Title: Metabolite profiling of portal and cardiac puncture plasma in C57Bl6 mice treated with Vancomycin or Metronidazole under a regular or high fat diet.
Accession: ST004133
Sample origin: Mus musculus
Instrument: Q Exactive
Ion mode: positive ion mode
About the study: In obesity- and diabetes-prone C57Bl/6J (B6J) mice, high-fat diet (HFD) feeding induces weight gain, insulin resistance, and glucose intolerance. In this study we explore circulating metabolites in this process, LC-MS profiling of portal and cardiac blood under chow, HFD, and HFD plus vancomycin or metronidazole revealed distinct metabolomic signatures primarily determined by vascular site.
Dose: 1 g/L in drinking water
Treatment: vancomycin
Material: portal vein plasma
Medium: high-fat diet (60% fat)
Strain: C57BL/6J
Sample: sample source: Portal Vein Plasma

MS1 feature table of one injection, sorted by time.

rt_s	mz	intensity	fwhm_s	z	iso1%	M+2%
355	430.386	1.7e5	4	1	27	-
355	342.137	7.9e5	1	-	-	-
355	204.086	4.5e5	5	-	-	-
355	226.142	4.3e5	6	-	-	-
355	222.096	3.7e5	1	-	-	-
355	162.075	3.5e5	1	-	-	-
355	203.052	2.8e5	6	-	-	-
355	224.111	2.6e5	4	-	-	-
355	348.323	5.3e5	5	1	28	-
356	245.184	1.1e6	4	1	13	-
356	246.093	3.0e5	3	-	-	-
356	570.116	1.3e6	3	1	28	14
356	284.329	4.8e5	3	1	21	-
357	216.031	1.4e6	5	1	10	-
357	230.246	9.2e5	3	1	13	-
357	331.037	3.7e5	5	1	18	-
357	615.450	1.6e5	4	2	75	-
358	231.169	1.8e6	5	1	12	-
358	146.979	1.5e6	21	-	-	-
358	278.246	3.2e5	3	1	24	-
358	172.205	2.2e5	3	-	-	-
359	474.253	2.3e5	3	1	24	-
359	583.406	1.5e5	7	-	-	-
359	81.017	1.6e6	2	-	-	-
359	87.055	2.7e5	26	-	-	-
360	339.204	5.2e5	3	1	26	-
360	314.303	2.3e5	3	1	22	-
360	218.047	1.5e6	4	1	8	4
360	124.086	4.1e5	20	-	-	-
360	330.244	1.8e5	3	1	21	-
361	509.157	1.1e6	3	1	19	5
361	460.237	1.9e5	3	-	-	-
361	81.017	1.4e6	1	-	-	-
361	563.724	1.6e5	6	3	75	-
361	79.018	2.0e5	3	-	-	-
362	81.017	1.3e6	3	-	-	-
362	282.047	2.9e5	4	1	16	-
362	630.165	2.8e5	2	1	33	-
362	182.189	2.7e5	4	1	16	-
362	353.220	1.9e6	3	1	24	-
362	465.811	5.8e5	3	1	12	81
362	186.221	4.4e5	3	1	13	-
362	195.148	2.6e5	4	-	-	-
362	328.228	1.7e5	3	-	-	-
362	463.813	1.7e5	3	-	-	-
363	469.807	1.7e5	3	-	-	-
363	510.355	1.5e5	4	-	-	-
363	773.154	3.1e5	2	1	40	36
363	625.546	2.2e5	3	1	44	-
363	139.020	1.7e5	2	-	-	-
363	202.215	5.5e5	3	1	15	-
363	167.153	2.8e5	34	-	-	-
363	611.530	2.0e5	3	1	46	-
363	306.240	1.6e5	3	-	-	-
364	231.115	6.5e5	57	-	-	-
364	245.073	5.0e5	4	-	-	-
364	425.037	3.8e5	3	-	-	-
364	409.063	6.8e5	3	-	-	-
364	171.185	4.5e5	36	-	-	-
364	157.169	2.5e5	3	-	-	-
364	246.093	1.7e5	3	-	-	-
364	295.285	7.4e5	1	-	-	-
364	171.148	5.4e5	69	-	-	-
364	297.282	1.7e5	1	-	-	-
365	139.122	3.8e5	37	-	-	-
365	285.186	1.8e5	3	-	-	-
365	637.463	2.0e5	3	1	30	-
365	144.981	2.4e6	21	1	6	-
365	143.153	3.4e5	67	-	-	-
365	228.267	1.1e6	3	1	21	-
365	544.378	1.6e5	4	-	-	-
366	202.052	4.4e5	3	-	-	-
366	319.220	1.8e5	4	-	-	-
366	124.086	4.4e5	3	-	-	-
366	163.132	6.9e5	69	-	-	-
367	300.197	2.4e6	3	1	17	5
367	432.277	1.3e6	5	1	24	4
367	430.227	6.8e5	3	1	21	-
367	628.324	2.7e5	4	1	42	11
367	437.233	1.7e5	3	-	-	-
367	215.998	2.0e5	4	-	-	-
367	81.017	1.2e6	4	-	-	-
367	250.078	8.7e5	6	1	12	-
367	455.185	2.1e6	3	1	21	3
367	228.096	8.9e5	4	1	13	-
368	274.089	1.1e6	3	1	13	5
368	118.086	8.4e5	3	1	6	-
368	300.287	3.5e5	4	-	-	-
368	477.167	1.9e5	3	1	20	-
368	254.210	2.3e6	3	1	15	1
368	173.106	1.0e6	2	-	-	-
368	115.122	1.7e5	8	-	-	-
368	141.000	2.9e5	5	-	-	-
368	223.106	2.0e6	4	1	11	-
368	206.080	2.3e5	3	1	14	-
368	136.075	1.5e5	4	-	-	-
369	516.298	9.3e5	6	1	23	5
369	102.127	4.1e5	32	1	8	-
369	100.111	2.5e5	67	-	-	-
369	245.088	2.1e5	4	-	-	-
369	81.017	1.2e6	4	1	3	-
369	124.086	4.4e5	3	-	-	-
369	276.197	4.4e5	3	1	17	6
369	173.077	4.2e5	6	1	7	-
369	292.225	2.1e5	3	1	24	-
369	521.254	1.9e5	5	1	27	-
369	258.107	1.7e5	4	-	-	-
369	114.091	1.6e5	7	-	-	-
370	101.070	4.6e5	17	-	-	-
370	124.075	3.9e5	3	-	-	-
370	195.115	1.9e5	2	-	-	-
370	132.047	1.8e5	3	-	-	-
371	274.181	1.9e6	3	1	15	-
371	86.059	8.6e5	4	1	5	-
371	144.174	2.0e5	2	-	-	-
371	79.022	3.4e5	1	-	-	-
371	117.138	1.6e5	5	-	-	-
371	365.102	8.0e5	2	-	-	-
371	286.153	2.6e5	2	-	-	-
371	173.200	2.0e5	32	-	-	-
371	145.169	3.8e5	39	-	-	-
371	353.097	3.2e5	2	-	-	-
371	391.281	2.5e5	55	-	-	-
372	232.062	1.6e6	3	-	-	-
372	343.121	1.1e6	2	-	-	-
372	204.017	9.6e5	1	-	-	-
372	255.078	6.3e5	2	-	-	-
372	474.202	4.6e5	2	-	-	-
372	398.161	4.5e5	1	-	-	-
372	217.103	3.0e5	2	-	-	-
372	543.236	2.2e6	3	1	34	-
372	167.015	1.6e6	1	-	-	-
372	354.135	5.9e5	2	-	-	-
372	78.045	5.7e5	2	-	-	-
372	204.021	1.5e6	5	-	-	-
372	189.122	9.2e5	2	-	-	-
372	120.056	7.0e5	2	-	-	-
373	369.381	1.0e6	2	-	-	-
373	77.037	7.8e5	2	-	-	-
373	230.043	2.2e6	3	-	-	-
373	639.936	1.4e6	2	-	-	-
374	144.080	1.8e6	1	-	-	-
374	123.060	1.6e6	2	-	-	-
374	77.037	1.2e6	2	-	-	-
374	120.079	4.6e5	1	-	-	-
374	246.071	9.7e5	5	-	-	-
374	408.281	8.6e5	3	-	-	-
374	107.048	5.8e5	3	-	-	-
374	91.053	9.1e5	2	-	-	-
374	160.041	6.6e5	4	-	-	-
375	118.064	2.4e6	2	-	-	-
375	159.983	1.9e6	2	-	-	-
375	78.045	1.4e6	3	-	-	-
375	332.060	2.0e6	2	-	-	-
375	105.064	1.8e6	1	-	-	-
375	581.084	1.5e6	2	-	-	-
376	159.980	1.6e6	3	-	-	-
376	533.268	7.0e5	2	-	-	-
376	248.166	1.2e6	3	-	-	-
376	580.091	1.1e6	3	-	-	-
376	158.026	9.0e5	21	-	-	-
376	204.092	8.8e5	2	-	-	-
377	127.018	1.5e6	5	-	-	-
377	216.084	9.0e5	20	-	-	-
377	204.007	5.4e5	2	-	-	-
377	773.070	8.8e5	3	-	-	-
377	354.135	6.2e5	2	-	-	-
377	273.017	7.1e5	4	-	-	-
377	751.087	6.3e5	2	-	-	-
377	149.999	5.0e5	5	-	-	-
377	309.178	4.7e5	2	-	-	-
378	127.021	2.6e6	4	-	-	-
378	398.030	1.9e6	5	-	-	-
378	143.048	1.2e6	3	-	-	-
378	333.124	4.7e5	2	-	-	-
378	523.045	1.5e6	2	-	-	-
378	232.168	4.6e5	2	-	-	-
378	145.169	3.9e5	12	-	-	-
378	775.065	3.3e5	3	-	-	-
378	80.020	2.7e5	11	-	-	-
378	319.109	5.8e5	4	-	-	-
378	518.090	2.8e5	2	-	-	-
379	252.033	3.6e5	3	-	-	-
379	144.981	9.3e5	12	-	-	-
379	286.272	4.8e5	3	-	-	-
379	400.026	2.1e5	2	-	-	-
379	464.310	1.9e5	2	-	-	-
379	168.051	1.7e5	2	-	-	-
379	85.491	1.6e5	2	-	-	-
379	81.017	9.3e5	18	-	-	-
379	122.096	3.7e5	12	-	-	-
379	341.081	2.0e5	2	-	-	-
379	141.000	3.2e5	10	-	-	-
379	189.029	2.5e5	1	-	-	-
379	324.057	2.1e5	3	-	-	-
380	139.122	4.1e5	13	-	-	-
380	143.154	3.8e5	7	-	-	-
380	100.075	2.3e5	19	-	-	-
380	146.153	1.7e5	2	-	-	-
380	204.039	9.0e5	6	-	-	-
380	239.147	4.2e5	18	-	-	-
380	524.272	2.5e5	3	-	-	-
380	123.091	2.0e5	16	-	-	-
380	130.060	2.0e5	8	-	-	-
380	199.041	1.7e5	3	-	-	-
380	169.985	7.0e5	4	-	-	-
380	173.164	5.9e5	3	-	-	-
380	80.024	4.6e5	13	-	-	-
380	198.184	4.2e5	20	-	-	-
380	206.054	2.6e5	4	-	-	-
380	87.055	2.2e5	6	-	-	-
380	83.060	4.7e5	18	-	-	-
380	257.094	3.1e5	3	-	-	-
380	141.065	3.0e5	3	-	-	-
380	142.158	2.2e5	3	-	-	-
381	146.979	5.1e5	7	-	-	-
381	230.063	1.6e5	5	-	-	-
381	195.122	9.2e5	19	-	-	-
381	196.153	1.6e5	5	-	-	-
381	166.085	1.6e5	3	-	-	-
381	605.918	1.6e5	2	2	54	-
381	327.065	2.2e6	4	1	12	-
381	438.295	3.7e5	3	1	26	-
381	132.101	3.1e5	4	-	-	-
381	240.179	2.1e5	5	-	-	-
381	349.047	1.9e5	2	-	-	-
381	423.268	1.6e5	2	-	-	-
382	476.304	1.2e6	4	1	23	6
382	151.096	6.9e5	17	-	-	-
382	217.103	2.9e5	8	-	-	-
382	349.119	1.6e5	2	-	-	-
383	548.272	2.0e5	3	-	-	-
383	481.259	1.6e5	3	-	-	-
383	163.132	7.1e5	20	-	-	-
383	455.331	1.7e5	3	-	-	-
383	528.111	1.6e5	4	-	-	-
384	281.111	2.3e5	2	-	-	-
384	447.060	1.7e5	5	-	-	-
384	604.141	2.6e6	3	1	27	23
384	425.078	1.8e6	4	1	22	-
384	121.064	1.2e6	3	1	8	-
384	204.044	1.0e6	3	-	-	-
384	104.061	6.5e5	7	1	7	-
384	138.091	6.1e5	4	-	-	-
384	524.272	2.5e5	4	1	17	-
384	167.015	2.4e5	5	-	-	-
384	261.129	1.8e5	5	-	-	-
384	560.324	1.2e6	6	1	27	10
384	626.122	5.7e5	4	1	30	-
384	121.087	2.3e5	5	-	-	-
384	220.062	1.7e5	3	-	-	-
384	77.038	1.6e5	4	-	-	-
384	615.131	1.6e5	2	2	67	-
384	514.610	1.6e5	2	2	68	-
384	504.304	5.4e5	4	1	28	-
384	565.279	4.6e5	5	1	40	-
384	103.053	2.1e5	5	-	-	-
384	316.209	1.7e5	3	-	-	-
384	136.021	1.6e5	2	-	-	-
385	205.047	2.7e5	4	-	-	-
385	256.174	1.7e5	8	-	-	-
385	496.373	1.7e5	1	-	-	-
385	427.074	1.5e5	3	-	-	-
385	128.081	1.7e5	4	-	-	-
385	149.023	1.5e5	6	-	-	-
385	480.306	2.2e6	3	1	26	-
385	258.191	1.9e5	2	-	-	-
386	468.306	2.1e5	2	-	-	-
386	246.015	8.9e5	6	1	9	-
386	244.225	3.1e5	3	-	-	-
386	512.464	2.8e5	3	1	34	-
386	264.050	5.1e5	3	1	15	8
386	167.153	4.5e5	19	-	-	-
386	277.174	2.6e5	4	-	-	-
386	114.091	2.1e5	11	-	-	-
387	171.185	5.5e5	18	-	-	-
387	124.086	5.2e5	18	-	-	-
387	173.200	2.4e5	16	-	-	-
387	272.231	2.4e5	3	-	-	-
387	162.075	1.7e5	4	-	-	-
387	315.135	6.1e5	3	1	18	-
387	500.272	2.9e5	4	1	28	-
387	385.376	2.7e5	3	-	-	-
388	476.272	7.0e5	3	1	25	-
388	220.135	4.7e5	3	1	7	-
388	441.279	3.7e5	3	-	-	-
388	104.061	2.0e5	2	-	-	-
388	203.109	1.7e5	3	-	-	-
388	443.295	1.5e6	3	1	23	-
389	617.350	4.5e5	2	1	31	-
389	762.460	3.8e5	2	1	47	-
389	120.080	1.3e6	3	1	11	-
389	639.331	5.2e5	3	1	41	-
389	77.293	2.8e5	3	-	-	-
389	307.109	1.7e5	2	-	-	-
389	430.308	4.6e5	6	-	-	-
389	409.288	1.7e6	6	1	25	-
389	661.313	1.9e5	2	1	63	-
390	353.142	7.7e5	4	1	21	-
390	264.194	2.7e5	3	-	-	-
390	90.275	2.0e5	4	-	-	-
390	367.267	1.9e5	5	-	-	-
390	156.137	1.9e5	4	-	-	-
390	214.154	5.7e5	4	2	20	-
390	396.179	2.1e5	6	-	-	-
390	449.282	1.6e6	5	1	26	-
390	156.101	4.6e5	5	-	-	-
390	391.281	2.3e5	20	-	-	-
390	171.148	6.2e5	19	-	-	-
391	114.066	8.3e5	1	-	-	-
391	128.106	3.9e5	6	-	-	-
391	106.823	3.0e5	6	-	-	-
391	116.106	2.2e5	16	-	-	-
391	254.196	1.7e5	4	-	-	-
391	100.111	8.9e5	4	-	-	-
391	272.206	8.2e5	5	-	-	-
392	101.070	7.8e5	18	-	-	-
392	140.999	2.9e5	9	-	-	-
392	394.182	6.7e5	6	-	-	-
392	146.153	4.0e5	3	-	-	-
392	218.047	2.2e5	4	-	-	-
392	173.077	3.5e5	5	-	-	-
392	204.040	1.9e5	3	-	-	-
392	399.305	7.3e5	3	1	24	-
392	90.976	4.7e5	8	-	-	-
392	75.099	2.4e5	18	-	-	-
392	240.179	1.9e5	5	-	-	-
393	143.153	2.9e5	10	-	-	-
393	118.064	2.0e5	11	-	-	-
393	102.127	7.3e5	16	1	5	-
393	114.061	2.0e5	1	-	-	-
393	204.058	2.0e5	3	-	-	-
393	357.345	1.6e5	3	-	-	-
394	200.073	5.5e5	3	-	-	-
394	158.153	2.3e5	3	-	-	-
394	217.103	2.2e5	5	-	-	-
394	115.062	7.1e5	3	-	-	-
394	86.071	4.1e5	3	-	-	-
394	160.132	3.8e5	3	1	7	-
394	456.402	2.8e5	2	1	29	-
394	201.068	2.3e5	3	-	-	-
394	354.297	1.7e5	2	2	41	-
394	790.566	2.3e6	2	1	50	-
394	520.330	8.5e5	3	1	21	-
394	289.045	5.2e5	3	1	14	51
395	249.105	1.3e6	3	1	9	-
395	790.603	8.0e5	3	1	48	10
395	354.182	4.5e5	3	1	20	-
395	605.353	1.8e5	5	-	-	-
395	454.386	3.5e5	3	1	37	-
395	155.081	2.5e5	3	-	-	-
396	604.350	7.5e5	4	-	-	-
396	173.070	4.5e5	3	1	12	-
396	415.300	3.9e5	3	1	19	-
396	340.282	1.6e5	2	2	38	-
397	86.948	3.5e5	1	-	-	-
397	795.601	1.1e6	5	-	-	-
397	448.339	2.2e5	4	1	31	-
397	89.617	2.0e5	3	-	-	-
397	427.386	1.8e5	2	1	33	-
398	157.075	1.5e5	3	-	-	-
398	794.598	2.2e6	5	-	-	-
398	87.062	2.0e6	1	-	-	-
398	794.560	3.5e5	4	1	53	-
399	792.582	1.2e6	3	1	52	-
399	796.612	9.8e5	4	1	47	12
399	792.545	3.2e5	3	-	-	-
399	227.077	2.6e5	2	-	-	-
399	146.091	1.6e5	3	-	-	-
399	87.060	2.2e6	2	-	-	-
399	87.171	4.0e5	3	-	-	-
400	159.091	5.2e5	3	-	-	-
400	87.396	5.2e5	1	-	-	-
400	195.638	4.2e5	3	-	-	-
400	146.059	2.1e5	3	-	-	-
400	428.371	1.4e6	3	1	27	-
400	195.889	1.9e5	2	-	-	-
400	234.068	4.6e5	2	-	-	-
400	778.531	4.1e5	3	1	50	-
400	167.153	1.8e5	1	-	-	-
400	237.085	1.7e5	2	-	-	-
400	196.141	1.8e5	2	-	-	-
401	798.589	5.6e5	5	-	-	-
401	768.547	5.5e5	2	1	55	-
401	100.075	1.7e5	3	-	-	-
401	301.119	1.6e5	2	-	-	-
401	742.569	7.3e5	3	1	46	-
401	799.597	2.6e5	3	-	-	-
402	87.174	1.6e6	3	-	-	-
402	87.172	9.4e5	3	-	-	-
402	196.646	6.2e5	3	-	-	-
402	754.531	4.4e5	4	-	-	-
402	787.520	6.2e5	2	-	-	-
402	87.619	5.1e5	3	-	-	-
402	196.897	2.3e5	3	-	-	-
402	429.315	2.5e6	3	1	25	3
402	770.561	7.9e5	4	1	45	-
402	117.065	3.4e5	4	-	-	-
402	87.733	2.5e5	3	-	-	-
402	84.282	1.9e6	1	-	-	-
